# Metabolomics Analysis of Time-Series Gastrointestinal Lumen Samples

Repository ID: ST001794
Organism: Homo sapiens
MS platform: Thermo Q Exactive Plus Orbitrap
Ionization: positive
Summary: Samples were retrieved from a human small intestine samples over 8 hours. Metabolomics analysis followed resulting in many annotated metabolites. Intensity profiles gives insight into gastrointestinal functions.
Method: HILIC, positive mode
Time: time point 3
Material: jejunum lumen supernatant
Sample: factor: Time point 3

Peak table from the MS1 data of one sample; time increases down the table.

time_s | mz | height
185 | 92.0371 | 2.5e5
186 | 77.0387 | 1.8e6
186 | 214.1507 | 3.8e5
186 | 102.1280 | 1.4e6
186 | 88.1123 | 8.5e5
186 | 214.0326 | 5.7e5
186 | 214.1092 | 2.7e5
187 | 214.1446 | 3.9e5
187 | 279.1711 | 1.3e6
188 | 431.3853 | 7.0e5
188 | 214.1472 | 5.9e5
189 | 61.0400 | 2.2e6
189 | 198.1772 | 2.6e5
189 | 144.9825 | 1.2e6
189 | 280.2279 | 4.3e5
189 | 219.1748 | 3.1e5
189 | 229.0691 | 2.8e5
190 | 163.1332 | 1.1e6
190 | 135.1019 | 7.1e5
190 | 214.0306 | 5.1e5
190 | 102.1280 | 1.3e6
190 | 214.0356 | 4.6e5
190 | 138.0917 | 2.3e5
192 | 142.1594 | 2.4e5
192 | 74.0966 | 1.8e6
192 | 214.1446 | 4.0e5
192 | 123.1000 | 9.2e5
192 | 77.0388 | 1.7e6
192 | 158.1180 | 7.7e5
193 | 141.0007 | 2.7e6
193 | 214.0332 | 6.2e5
194 | 88.1123 | 8.6e5
194 | 60.0447 | 8.6e5
194 | 61.0400 | 1.5e6
194 | 150.1430 | 9.7e5
195 | 124.0872 | 4.3e5
195 | 214.1503 | 3.9e5
195 | 309.1815 | 2.8e5
195 | 431.3941 | 2.5e6
196 | 77.0388 | 1.4e6
196 | 214.1469 | 5.9e5
196 | 91.0693 | 8.8e5
198 | 214.0306 | 4.8e5
198 | 91.0694 | 1.8e6
198 | 92.0371 | 3.3e5
199 | 426.3588 | 3.1e5
199 | 163.1332 | 1.1e6
199 | 605.3348 | 9.8e5
199 | 613.3033 | 7.5e5
199 | 149.1368 | 4.1e5
200 | 74.0966 | 1.8e6
200 | 60.0447 | 7.6e5
200 | 146.1179 | 7.4e5
200 | 482.3487 | 3.0e5
201 | 118.0654 | 2.7e6
201 | 102.1280 | 1.3e6
202 | 266.1030 | 9.0e5
202 | 61.0400 | 1.2e6
202 | 431.3848 | 5.3e5
202 | 214.1449 | 5.2e5
202 | 191.0708 | 5.0e5
203 | 77.0388 | 1.3e6
204 | 141.0007 | 2.4e6
204 | 163.1332 | 1.1e6
204 | 88.1123 | 8.7e5
205 | 570.3110 | 1.3e6
205 | 633.2572 | 2.8e5
205 | 214.0356 | 4.7e5
206 | 214.1477 | 5.6e5
207 | 403.3621 | 2.7e6
207 | 102.1280 | 1.3e6
207 | 141.0007 | 2.6e6
207 | 101.0793 | 6.3e5
208 | 86.0602 | 4.1e5
208 | 319.1295 | 2.7e5
209 | 132.1022 | 2.6e5
209 | 484.3642 | 2.9e5
210 | 74.0966 | 1.7e6
210 | 431.3933 | 1.4e6
212 | 60.0447 | 8.6e5
212 | 135.1018 | 6.6e5
212 | 214.0322 | 6.0e5
212 | 77.0387 | 1.7e6
212 | 61.0400 | 1.1e6
213 | 83.0606 | 2.4e6
213 | 88.1123 | 8.0e5
213 | 214.1491 | 5.7e5
213 | 214.1092 | 2.4e5
214 | 118.0654 | 2.7e6
215 | 60.0447 | 8.3e5
215 | 92.0371 | 3.0e5
215 | 534.3472 | 8.4e5
215 | 214.0300 | 3.9e5
216 | 101.0794 | 5.5e5
216 | 88.1123 | 8.1e5
216 | 259.2024 | 2.8e5
217 | 61.0400 | 9.5e5
217 | 163.1332 | 1.0e6
217 | 342.2648 | 1.0e6
217 | 609.3664 | 6.9e5
